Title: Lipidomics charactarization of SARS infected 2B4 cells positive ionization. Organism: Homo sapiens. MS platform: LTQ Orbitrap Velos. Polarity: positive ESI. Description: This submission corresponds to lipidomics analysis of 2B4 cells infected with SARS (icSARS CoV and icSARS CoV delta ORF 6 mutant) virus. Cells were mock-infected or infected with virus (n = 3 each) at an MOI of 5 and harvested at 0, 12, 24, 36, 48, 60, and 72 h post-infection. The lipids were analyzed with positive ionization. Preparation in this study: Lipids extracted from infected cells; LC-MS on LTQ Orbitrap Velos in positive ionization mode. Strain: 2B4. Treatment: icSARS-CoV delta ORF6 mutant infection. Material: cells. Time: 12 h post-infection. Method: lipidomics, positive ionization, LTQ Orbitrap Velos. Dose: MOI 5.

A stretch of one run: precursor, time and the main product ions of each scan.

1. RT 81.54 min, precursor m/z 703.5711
Product m/z	Rel. Int.
695.123	28
686.499	33
685.586	160
605.652	27
568.964	28
365.320	112
364.310	122
340.329	45
339.295	45
183.995	999

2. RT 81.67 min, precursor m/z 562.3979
Product m/z	Rel. Int.
545.303	380
544.538	999
526.675	192
519.379	155
518.017	164
502.560	347
475.565	157
458.044	185
411.313	145
279.240	159

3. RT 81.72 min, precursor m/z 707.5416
Product m/z	Rel. Int.
689.546	229
672.665	45
630.568	45
609.726	55
592.422	68
583.510	82
581.330	153
186.180	52
184.944	224
184.070	999

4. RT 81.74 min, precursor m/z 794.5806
Product m/z	Rel. Int.
777.671	149
735.559	300
653.566	999
549.470	349
535.535	146
523.475	556
521.506	320
495.485	162
457.264	121
183.999	593

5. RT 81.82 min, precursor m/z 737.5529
Product m/z	Rel. Int.
721.360	97
720.407	164
719.533	169
663.501	294
613.758	111
607.586	153
601.564	148
379.287	89
263.237	999
184.125	135

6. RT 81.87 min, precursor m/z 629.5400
Product m/z	Rel. Int.
612.521	60
611.450	47
345.320	264
343.302	291
342.284	532
341.278	999
327.223	50
289.262	62
271.253	109
163.162	48

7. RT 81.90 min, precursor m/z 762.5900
Product m/z	Rel. Int.
744.560	43
719.547	63
621.555	43
577.593	243
519.360	20
385.275	39
378.278	68
186.016	100
185.002	302
184.012	999

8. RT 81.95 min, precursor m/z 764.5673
Product m/z	Rel. Int.
746.813	248
721.675	163
705.433	178
623.665	999
579.767	214
507.259	123
493.525	505
387.422	137
378.330	164
184.035	410

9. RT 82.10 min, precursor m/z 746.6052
Product m/z	Rel. Int.
729.585	33
728.784	18
704.561	47
703.587	149
623.528	16
606.426	31
605.564	874
604.686	16
184.946	29
184.007	999

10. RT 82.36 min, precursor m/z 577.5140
Product m/z	Rel. Int.
577.511	999
503.476	73
321.286	96
265.208	348
247.286	68
239.152	183
165.168	34
151.142	28
149.086	38
137.102	37

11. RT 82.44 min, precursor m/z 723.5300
Product m/z	Rel. Int.
706.582	209
705.654	111
664.563	210
638.653	58
627.684	48
599.587	999
577.555	53
365.274	73
364.326	86
360.349	61

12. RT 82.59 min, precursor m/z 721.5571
Product m/z	Rel. Int.
704.412	291
661.440	351
606.402	536
597.656	609
595.406	598
594.462	110
469.392	108
343.042	91
185.098	216
184.070	999

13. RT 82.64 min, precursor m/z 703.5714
Product m/z	Rel. Int.
695.354	48
686.611	31
685.690	214
605.618	21
393.235	16
365.358	131
364.382	131
340.359	27
339.410	27
184.026	999

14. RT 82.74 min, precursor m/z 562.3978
Product m/z	Rel. Int.
545.522	668
544.543	999
527.285	215
493.913	155
485.282	279
427.360	149
398.329	165
327.085	205
277.027	157
262.204	146

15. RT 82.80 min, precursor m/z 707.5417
Product m/z	Rel. Int.
689.646	88
654.512	29
592.483	32
583.551	33
581.376	114
561.714	45
493.289	64
321.318	39
185.053	129
184.037	999

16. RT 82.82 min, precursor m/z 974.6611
Product m/z	Rel. Int.
956.438	556
857.375	691
843.446	683
816.602	936
814.611	590
701.617	554
691.949	572
673.743	694
655.683	999
451.169	621

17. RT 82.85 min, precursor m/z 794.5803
Product m/z	Rel. Int.
777.594	195
776.553	179
735.548	598
653.577	737
551.658	175
549.573	415
523.475	999
521.397	283
495.468	214
183.995	856

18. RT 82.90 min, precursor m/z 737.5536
Product m/z	Rel. Int.
720.007	355
663.518	151
613.624	143
601.578	201
519.390	103
503.325	121
410.276	103
385.348	100
301.301	121
263.289	999

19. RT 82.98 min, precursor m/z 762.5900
Product m/z	Rel. Int.
745.557	21
744.425	63
719.408	60
621.749	45
577.618	228
576.922	27
378.319	27
186.079	127
185.033	242
184.015	999

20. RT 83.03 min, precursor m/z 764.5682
Product m/z	Rel. Int.
756.674	173
746.524	393
705.624	284
623.597	999
579.548	384
493.402	180
387.327	300
374.359	112
274.202	113
184.088	430

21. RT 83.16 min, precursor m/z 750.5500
Product m/z	Rel. Int.
732.644	464
707.600	165
626.677	61
609.581	100
392.272	209
390.285	999
387.289	387
365.298	67
364.263	945
361.299	194

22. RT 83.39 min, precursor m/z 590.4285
Product m/z	Rel. Int.
582.526	44
574.897	32
573.423	999
572.616	120
555.292	56
530.698	44
459.434	36
335.322	31
313.340	35
309.327	37

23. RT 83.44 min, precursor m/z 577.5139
Product m/z	Rel. Int.
577.519	999
569.155	75
503.529	62
321.314	132
265.220	313
247.185	78
239.254	185
237.270	33
221.234	34
151.123	27

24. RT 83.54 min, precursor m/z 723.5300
Product m/z	Rel. Int.
706.542	161
705.676	100
664.588	141
625.609	53
599.550	999
597.491	83
365.321	195
364.350	120
249.275	66
233.247	58

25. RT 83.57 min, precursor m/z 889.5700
Product m/z	Rel. Int.
871.550	499
804.744	330
758.677	528
629.654	999
607.608	201
604.538	226
590.620	242
589.581	230
505.245	462
283.076	451

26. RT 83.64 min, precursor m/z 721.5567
Product m/z	Rel. Int.
704.470	762
686.551	91
661.515	326
606.467	819
595.426	647
592.439	214
578.557	74
469.086	70
185.009	185
184.052	999

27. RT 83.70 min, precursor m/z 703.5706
Product m/z	Rel. Int.
695.466	32
685.602	139
605.731	19
463.323	25
365.314	116
364.305	177
340.343	30
339.394	27
185.191	18
184.021	999

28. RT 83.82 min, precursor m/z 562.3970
Product m/z	Rel. Int.
552.883	321
545.388	433
544.602	999
532.591	180
517.440	157
516.728	216
322.241	215
312.283	352
279.341	158
199.060	140

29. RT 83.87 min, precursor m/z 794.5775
Product m/z	Rel. Int.
735.522	482
653.563	999
577.584	134
549.591	404
537.491	133
535.496	207
523.519	761
521.469	530
495.523	296
183.969	823

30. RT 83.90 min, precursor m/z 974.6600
Product m/z	Rel. Int.
957.824	999
843.571	819
734.597	331
701.963	284
675.800	457
655.520	828
653.570	287
651.536	273
625.662	414
617.522	358

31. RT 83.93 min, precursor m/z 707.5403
Product m/z	Rel. Int.
689.704	178
651.274	56
622.334	62
602.668	69
592.452	118
583.656	76
561.615	116
186.081	67
185.169	97
184.069	999

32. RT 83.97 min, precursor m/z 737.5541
Product m/z	Rel. Int.
719.677	133
663.601	107
613.676	114
611.544	104
601.792	194
591.744	142
519.496	98
475.288	272
319.303	100
263.222	999

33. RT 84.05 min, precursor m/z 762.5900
Product m/z	Rel. Int.
745.611	38
744.702	47
720.454	27
621.655	67
577.604	189
519.487	29
506.493	23
186.054	81
185.020	244
184.012	999

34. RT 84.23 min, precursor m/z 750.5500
Product m/z	Rel. Int.
733.432	59
732.586	378
626.647	99
609.497	126
392.302	316
390.240	698
387.295	598
365.277	59
364.208	999
361.222	197

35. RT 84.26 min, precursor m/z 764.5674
Product m/z	Rel. Int.
747.928	223
746.721	714
705.507	237
623.531	999
579.651	382
521.494	215
493.428	420
465.421	161
378.277	278
184.093	466

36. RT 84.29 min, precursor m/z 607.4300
Product m/z	Rel. Int.
598.598	183
590.531	37
551.347	999
495.374	62
268.315	63
267.295	148
266.233	176
265.329	183
249.286	40
248.279	37

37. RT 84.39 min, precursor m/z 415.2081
Product m/z	Rel. Int.
398.240	26
397.258	114
396.361	21
295.078	283
279.169	37
277.133	65
247.238	37
132.994	58
126.968	52
119.047	999

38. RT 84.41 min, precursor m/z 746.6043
Product m/z	Rel. Int.
734.689	14
729.614	31
704.545	64
703.563	161
622.707	14
606.527	17
605.580	830
386.294	27
185.006	20
184.020	999

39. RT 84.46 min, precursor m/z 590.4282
Product m/z	Rel. Int.
574.119	49
573.404	999
572.542	124
563.271	42
561.355	32
555.493	53
530.447	60
505.314	44
340.349	38
294.234	42

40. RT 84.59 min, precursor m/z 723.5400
Product m/z	Rel. Int.
706.628	245
705.655	101
664.631	276
625.645	107
608.413	58
600.543	60
599.532	999
597.328	106
365.345	149
249.216	99

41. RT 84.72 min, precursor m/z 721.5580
Product m/z	Rel. Int.
704.482	287
703.530	140
661.562	340
606.358	865
597.656	217
595.451	999
581.615	92
469.291	95
185.221	178
184.038	702

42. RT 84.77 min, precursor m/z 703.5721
Product m/z	Rel. Int.
695.310	37
686.625	18
685.592	213
605.588	33
463.365	18
365.393	80
364.317	126
340.284	37
184.865	28
184.011	999

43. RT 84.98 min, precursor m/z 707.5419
Product m/z	Rel. Int.
689.929	220
617.665	54
599.980	82
592.288	89
583.618	68
581.497	62
561.629	49
320.834	67
185.040	194
184.005	999

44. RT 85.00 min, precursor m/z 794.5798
Product m/z	Rel. Int.
794.589	762
777.540	256
735.593	542
653.583	902
551.610	216
549.493	302
523.450	999
521.534	502
457.228	222
183.986	604

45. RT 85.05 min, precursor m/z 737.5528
Product m/z	Rel. Int.
719.928	169
642.559	87
613.690	104
602.528	147
601.337	326
550.157	126
517.684	97
475.447	173
263.266	999
211.026	87

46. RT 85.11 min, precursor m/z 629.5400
Product m/z	Rel. Int.
611.452	42
345.300	192
343.297	246
342.291	434
341.279	999
289.253	66
271.219	100
267.295	39
189.086	31
163.041	34

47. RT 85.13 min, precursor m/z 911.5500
Product m/z	Rel. Int.
669.660	63
651.589	999
650.571	101
649.626	62
629.668	230
628.630	31
627.631	39
626.687	28
284.115	51
282.995	285

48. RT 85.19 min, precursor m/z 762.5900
Product m/z	Rel. Int.
745.621	18
744.766	40
719.497	19
621.607	24
577.537	190
385.339	21
378.388	57
186.066	49
184.999	267
184.013	999

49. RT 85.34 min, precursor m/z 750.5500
Product m/z	Rel. Int.
733.618	87
732.676	361
626.679	170
609.516	196
392.309	253
390.329	685
387.284	484
365.316	122
364.238	999
361.333	210

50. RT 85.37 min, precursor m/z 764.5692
Product m/z	Rel. Int.
746.569	326
721.703	172
705.634	500
677.349	108
623.609	999
579.813	152
521.559	132
493.446	269
378.341	168
184.141	340

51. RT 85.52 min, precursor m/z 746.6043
Product m/z	Rel. Int.
729.629	46
728.836	50
704.591	25
703.528	210
622.536	26
605.586	978
597.071	16
386.293	34
184.831	22
184.006	999

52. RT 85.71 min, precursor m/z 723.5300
Product m/z	Rel. Int.
706.443	244
664.534	127
625.609	79
608.570	80
599.589	999
444.373	61
365.407	72
364.378	125
361.409	62
359.346	52

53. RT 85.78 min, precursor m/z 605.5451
Product m/z	Rel. Int.
549.672	102
531.622	126
341.337	156
321.295	239
267.216	512
266.332	126
265.214	999
249.246	75
247.177	250
137.083	62

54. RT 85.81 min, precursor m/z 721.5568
Product m/z	Rel. Int.
704.559	884
661.550	596
606.563	999
605.929	249
597.657	504
596.167	125
595.416	900
592.488	212
469.347	120
184.009	933

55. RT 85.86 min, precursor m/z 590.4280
Product m/z	Rel. Int.
573.426	999
572.708	148
555.083	35
534.396	54
530.334	55
517.369	46
428.395	39
362.264	38
335.337	86
255.248	46

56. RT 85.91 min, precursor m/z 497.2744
Product m/z	Rel. Int.
480.366	199
479.507	123
451.749	14
442.281	122
441.275	999
440.249	14
437.386	61
385.150	24
130.114	15
116.056	16

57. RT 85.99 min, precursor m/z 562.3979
Product m/z	Rel. Int.
546.621	219
545.193	174
544.376	999
533.694	180
526.541	493
502.589	159
430.942	208
304.283	126
280.291	198
167.106	211

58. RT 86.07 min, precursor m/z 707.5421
Product m/z	Rel. Int.
690.539	42
689.656	174
645.924	61
592.456	111
583.577	44
581.334	92
451.417	62
266.276	39
185.069	182
184.022	999

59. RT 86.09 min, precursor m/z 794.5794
Product m/z	Rel. Int.
777.764	202
776.936	153
735.648	430
653.708	798
549.531	341
537.660	138
523.475	999
521.553	467
495.572	208
184.027	699

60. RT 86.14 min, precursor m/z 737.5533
Product m/z	Rel. Int.
720.438	230
719.735	340
663.417	201
613.589	158
601.588	271
583.675	137
475.469	164
263.233	999
245.265	135
184.115	204

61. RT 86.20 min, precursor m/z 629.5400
Product m/z	Rel. Int.
612.659	41
346.231	43
345.335	221
343.303	269
342.286	411
341.274	999
289.248	72
271.228	87
267.260	56
163.086	43

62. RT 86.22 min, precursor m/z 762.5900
Product m/z	Rel. Int.
744.849	30
719.480	47
702.614	24
621.596	31
577.549	276
520.548	41
378.304	31
186.077	71
185.062	192
184.009	999

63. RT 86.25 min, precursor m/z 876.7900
Product m/z	Rel. Int.
859.825	201
859.008	17
760.021	14
631.684	13
605.549	57
603.542	474
601.708	12
579.625	42
577.548	999
575.602	69

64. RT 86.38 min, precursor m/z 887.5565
Product m/z	Rel. Int.
870.869	58
869.727	33
645.647	101
628.500	29
627.553	999
605.664	297
603.382	51
601.635	27
343.370	48
282.960	667

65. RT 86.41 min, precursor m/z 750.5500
Product m/z	Rel. Int.
733.478	86
732.602	397
707.707	71
609.691	113
392.257	291
390.255	500
387.316	355
364.319	999
361.313	293
359.306	56

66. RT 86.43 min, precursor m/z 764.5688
Product m/z	Rel. Int.
747.685	183
746.713	126
721.546	86
705.654	153
623.483	999
493.505	85
465.402	91
387.287	143
378.289	287
184.040	315

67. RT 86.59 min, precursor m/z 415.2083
Product m/z	Rel. Int.
398.279	18
397.273	113
295.163	216
279.139	27
277.134	45
247.192	30
151.091	16
133.070	82
127.028	67
119.051	999

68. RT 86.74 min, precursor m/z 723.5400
Product m/z	Rel. Int.
706.635	312
705.640	95
664.505	356
663.498	64
625.693	155
608.445	77
599.574	999
364.314	113
347.011	71
249.254	178

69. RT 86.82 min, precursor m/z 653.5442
Product m/z	Rel. Int.
635.699	399
634.830	293
369.340	999
367.390	298
342.390	239
341.404	776
313.315	310
295.221	287
213.254	231
201.158	305

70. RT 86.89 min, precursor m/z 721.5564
Product m/z	Rel. Int.
704.551	441
703.708	169
661.438	407
623.499	127
606.394	999
597.464	311
595.434	815
580.809	77
185.164	134
184.113	573

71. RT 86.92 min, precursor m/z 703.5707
Product m/z	Rel. Int.
686.520	27
685.582	155
605.581	10
569.204	14
529.579	11
365.232	104
364.290	83
340.323	35
221.167	11
184.032	999

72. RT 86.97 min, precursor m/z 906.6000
Product m/z	Rel. Int.
889.740	276
821.587	671
661.813	85
646.620	253
633.697	187
607.722	459
606.548	222
605.713	999
604.801	128
577.613	126

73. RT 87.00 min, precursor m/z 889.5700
Product m/z	Rel. Int.
872.756	318
804.740	478
758.719	999
629.576	981
628.600	352
607.599	268
590.696	329
505.360	520
284.990	225
283.043	349

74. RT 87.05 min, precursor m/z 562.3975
Product m/z	Rel. Int.
545.574	361
544.471	999
527.568	197
481.590	175
475.271	145
417.295	133
412.261	108
376.248	174
335.315	151
237.289	127

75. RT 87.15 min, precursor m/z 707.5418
Product m/z	Rel. Int.
689.995	88
592.537	203
587.670	55
581.455	96
566.640	44
439.352	50
378.297	42
266.251	82
185.031	129
184.047	999

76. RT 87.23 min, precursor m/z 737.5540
Product m/z	Rel. Int.
720.722	151
719.878	188
677.684	235
663.670	270
601.484	337
474.392	127
335.200	141
303.360	141
299.150	176
263.297	999

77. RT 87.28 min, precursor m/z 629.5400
Product m/z	Rel. Int.
346.373	29
345.280	195
343.305	243
342.282	413
341.288	999
327.274	28
289.318	65
271.251	101
267.267	42
205.203	36

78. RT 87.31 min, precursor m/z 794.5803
Product m/z	Rel. Int.
777.731	251
735.573	702
653.618	999
549.553	345
537.589	197
523.549	882
521.531	322
459.226	136
457.271	214
184.107	475

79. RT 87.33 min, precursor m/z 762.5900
Product m/z	Rel. Int.
745.556	21
744.435	57
651.579	21
621.657	50
577.565	331
385.894	28
378.317	25
186.087	92
185.072	197
184.039	999

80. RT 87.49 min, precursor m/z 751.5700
Product m/z	Rel. Int.
733.440	607
627.613	353
392.376	309
391.318	951
390.332	999
388.296	581
387.309	401
365.291	803
364.240	858
277.304	340

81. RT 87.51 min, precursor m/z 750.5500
Product m/z	Rel. Int.
732.618	230
707.457	131
609.562	149
392.375	284
390.327	624
387.284	421
364.239	999
361.296	64
359.316	73
266.278	50

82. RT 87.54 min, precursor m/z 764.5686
Product m/z	Rel. Int.
747.334	398
746.485	883
721.547	528
705.567	574
623.583	999
521.500	747
493.526	475
378.188	423
185.133	434
184.057	999

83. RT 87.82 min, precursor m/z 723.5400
Product m/z	Rel. Int.
706.533	297
705.708	88
664.538	156
625.607	57
599.563	999
597.510	143
577.590	128
365.180	154
364.312	64
173.170	57

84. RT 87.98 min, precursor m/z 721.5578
Product m/z	Rel. Int.
704.560	295
703.709	109
661.589	588
606.468	784
605.758	198
597.431	309
596.286	134
595.436	999
185.041	344
184.019	912

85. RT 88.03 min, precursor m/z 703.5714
Product m/z	Rel. Int.
703.574	49
695.419	34
686.611	39
685.636	158
605.640	36
365.309	127
364.229	82
339.278	44
184.795	30
183.994	999

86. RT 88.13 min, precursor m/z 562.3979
Product m/z	Rel. Int.
545.583	248
544.859	999
504.286	194
503.193	508
457.150	202
443.216	242
409.758	169
378.449	172
282.833	173
266.115	239

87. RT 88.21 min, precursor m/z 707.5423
Product m/z	Rel. Int.
689.650	136
609.662	50
601.819	58
587.530	44
583.623	76
581.386	94
561.884	41
441.281	41
185.010	107
184.100	999

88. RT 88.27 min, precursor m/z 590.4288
Product m/z	Rel. Int.
581.912	39
573.519	999
572.339	141
558.789	30
530.439	83
529.228	25
520.496	26
462.337	49
307.375	30
192.124	34

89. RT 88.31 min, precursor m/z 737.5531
Product m/z	Rel. Int.
720.471	105
719.686	115
663.688	222
662.943	140
613.635	170
601.515	202
501.571	100
439.487	85
339.309	81
263.251	999

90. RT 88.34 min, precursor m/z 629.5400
Product m/z	Rel. Int.
611.863	54
555.623	71
345.300	262
343.265	277
342.270	469
341.294	999
289.315	49
271.307	127
267.248	74
163.090	51

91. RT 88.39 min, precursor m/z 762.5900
Product m/z	Rel. Int.
744.729	59
720.872	31
719.565	54
621.742	65
577.618	423
506.123	25
378.312	56
186.032	40
184.996	245
184.000	999

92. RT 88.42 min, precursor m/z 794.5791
Product m/z	Rel. Int.
776.481	149
735.602	400
653.641	999
549.478	545
537.551	185
535.571	183
523.557	775
521.471	352
457.259	211
183.989	567

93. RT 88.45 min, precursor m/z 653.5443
Product m/z	Rel. Int.
636.505	416
635.619	284
635.001	193
369.270	613
367.329	161
341.267	999
213.123	145
183.084	154
169.212	154
159.105	179

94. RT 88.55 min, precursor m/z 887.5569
Product m/z	Rel. Int.
869.684	33
846.021	31
645.713	45
628.651	47
627.582	999
605.583	384
603.481	69
341.292	46
282.944	793
264.949	39

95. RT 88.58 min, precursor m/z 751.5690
Product m/z	Rel. Int.
733.601	548
708.672	239
627.441	456
393.325	312
391.268	500
390.224	447
388.354	322
387.361	269
365.368	856
364.331	999

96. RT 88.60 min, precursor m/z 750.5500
Product m/z	Rel. Int.
732.563	351
707.643	115
626.705	49
609.635	152
392.221	290
390.278	760
387.239	572
386.311	41
364.320	999
361.376	210

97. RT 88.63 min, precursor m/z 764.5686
Product m/z	Rel. Int.
746.686	200
729.819	144
705.403	218
623.572	999
493.513	144
479.239	90
387.358	111
378.411	279
185.106	88
184.126	199

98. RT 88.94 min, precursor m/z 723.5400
Product m/z	Rel. Int.
706.571	238
705.622	190
664.601	264
663.558	96
625.844	149
608.459	102
599.641	999
365.349	88
364.288	82
249.264	141

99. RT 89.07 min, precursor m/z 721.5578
Product m/z	Rel. Int.
704.530	568
703.655	168
661.623	381
623.443	118
606.425	548
597.410	257
595.393	999
580.557	116
469.224	122
184.038	629

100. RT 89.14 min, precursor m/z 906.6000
Product m/z	Rel. Int.
889.943	326
821.608	999
647.640	170
646.519	171
607.594	415
606.524	232
605.637	774
604.690	194
579.630	226
283.110	184

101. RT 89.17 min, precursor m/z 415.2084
Product m/z	Rel. Int.
397.459	56
396.835	32
295.078	315
279.141	31
277.159	65
247.093	41
151.012	26
133.079	41
127.028	49
119.035	999

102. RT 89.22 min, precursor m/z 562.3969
Product m/z	Rel. Int.
544.729	999
526.569	148
516.628	184
488.394	193
481.932	185
439.347	156
427.179	306
395.262	283
362.341	144
326.296	159

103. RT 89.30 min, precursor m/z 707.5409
Product m/z	Rel. Int.
689.480	367
647.517	104
592.514	214
583.532	167
581.519	394
561.687	175
553.259	80
453.486	134
184.946	186
184.018	999

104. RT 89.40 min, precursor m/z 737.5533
Product m/z	Rel. Int.
704.604	295
663.553	448
652.319	247
639.572	394
613.794	369
601.392	721
583.778	348
509.608	251
263.280	999
163.117	251

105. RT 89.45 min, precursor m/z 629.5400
Product m/z	Rel. Int.
612.389	55
345.271	211
343.309	256
342.272	370
341.284	999
289.118	53
271.303	97
270.304	35
267.269	69
203.187	38

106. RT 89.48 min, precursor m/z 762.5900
Product m/z	Rel. Int.
745.680	36
744.776	39
720.697	21
621.622	33
577.597	287
497.524	39
378.322	24
186.099	63
185.131	222
184.040	999

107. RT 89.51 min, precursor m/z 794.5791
Product m/z	Rel. Int.
777.583	138
776.525	177
735.593	640
653.578	508
551.542	86
549.547	294
523.468	999
521.399	379
459.277	154
184.108	373

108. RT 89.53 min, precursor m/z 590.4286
Product m/z	Rel. Int.
581.502	39
573.438	999
572.391	64
531.269	36
529.705	66
527.104	56
365.426	40
307.290	37
255.239	38
220.096	38

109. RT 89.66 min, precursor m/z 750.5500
Product m/z	Rel. Int.
732.564	490
707.620	89
609.600	122
392.344	328
390.280	670
387.344	438
365.232	116
364.246	999
361.330	187
359.279	92

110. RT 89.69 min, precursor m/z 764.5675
Product m/z	Rel. Int.
746.555	355
705.513	566
623.629	977
579.652	366
521.552	294
493.586	578
467.485	263
378.296	358
186.077	293
184.110	999

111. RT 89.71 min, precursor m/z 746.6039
Product m/z	Rel. Int.
729.196	37
728.507	51
704.667	61
703.580	235
622.607	41
605.609	795
463.259	48
386.214	30
185.025	55
184.008	999

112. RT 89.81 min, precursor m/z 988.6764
Product m/z	Rel. Int.
972.139	185
970.809	140
930.730	198
903.533	512
857.748	117
719.380	182
689.744	999
687.788	217
629.571	506
627.347	161

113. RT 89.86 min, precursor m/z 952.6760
Product m/z	Rel. Int.
935.760	999
867.735	639
692.611	212
670.796	406
656.695	202
653.590	186
633.625	237
607.659	424
549.194	265
483.304	200

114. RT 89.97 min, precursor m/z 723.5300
Product m/z	Rel. Int.
706.580	246
705.611	141
664.577	331
663.973	81
625.480	84
599.635	999
597.381	80
365.350	117
364.296	90
249.266	165

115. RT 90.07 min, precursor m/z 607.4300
Product m/z	Rel. Int.
598.493	250
589.502	82
551.310	999
322.212	90
268.232	96
267.199	145
266.255	329
265.332	243
248.196	72
247.201	89
